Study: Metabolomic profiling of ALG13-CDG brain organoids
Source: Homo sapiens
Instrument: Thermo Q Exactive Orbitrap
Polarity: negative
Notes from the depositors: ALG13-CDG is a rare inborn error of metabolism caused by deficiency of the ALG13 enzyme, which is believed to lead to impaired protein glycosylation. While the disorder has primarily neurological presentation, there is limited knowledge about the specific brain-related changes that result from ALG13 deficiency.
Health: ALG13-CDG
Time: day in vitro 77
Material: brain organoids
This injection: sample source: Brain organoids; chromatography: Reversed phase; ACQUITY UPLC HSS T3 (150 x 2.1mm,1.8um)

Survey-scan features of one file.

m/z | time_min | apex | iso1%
121.030 | 15.89 | 1.6e7 | -
133.014 | 15.89 | 8.6e6 | -
119.035 | 15.89 | 5.1e6 | -
99.082 | 15.89 | 6.1e5 | -
142.051 | 15.91 | 1.4e7 | 7
174.077 | 15.91 | 2.2e6 | -
212.075 | 15.95 | 1.3e7 | -
133.014 | 15.95 | 8.6e6 | -
268.119 | 15.96 | 6.9e6 | 13
175.061 | 15.96 | 4.1e6 | -
142.051 | 16.00 | 8.3e6 | -
360.970 | 16.00 | 1.2e6 | -
175.061 | 16.01 | 7.2e6 | -
141.017 | 16.02 | 1.3e7 | -
101.061 | 16.02 | 1.3e6 | -
184.098 | 16.02 | 6.4e5 | -
116.929 | 16.03 | 1.4e7 | -
87.045 | 16.06 | 1.8e7 | -
203.033 | 16.07 | 2.7e6 | 10
212.075 | 16.08 | 1.4e7 | -
111.009 | 16.08 | 3.2e6 | -
130.944 | 16.09 | 1.0e7 | -
119.035 | 16.09 | 5.0e6 | -
141.017 | 16.10 | 1.3e7 | -
116.929 | 16.12 | 1.4e7 | -
130.944 | 16.12 | 9.8e6 | -
121.032 | 16.12 | 7.6e5 | -
116.929 | 16.16 | 1.4e7 | -
175.061 | 16.17 | 1.2e7 | 7
141.017 | 16.18 | 1.4e7 | -
133.014 | 16.18 | 8.3e6 | -
132.924 | 16.18 | 3.2e6 | -
368.999 | 16.21 | 6.3e5 | -
130.944 | 16.22 | 1.1e7 | -
131.071 | 16.23 | 5.8e6 | 7
155.002 | 16.23 | 3.7e6 | -
172.098 | 16.27 | 3.4e6 | -
119.035 | 16.28 | 4.2e6 | -
141.017 | 16.30 | 1.5e7 | -
130.944 | 16.30 | 1.1e7 | -
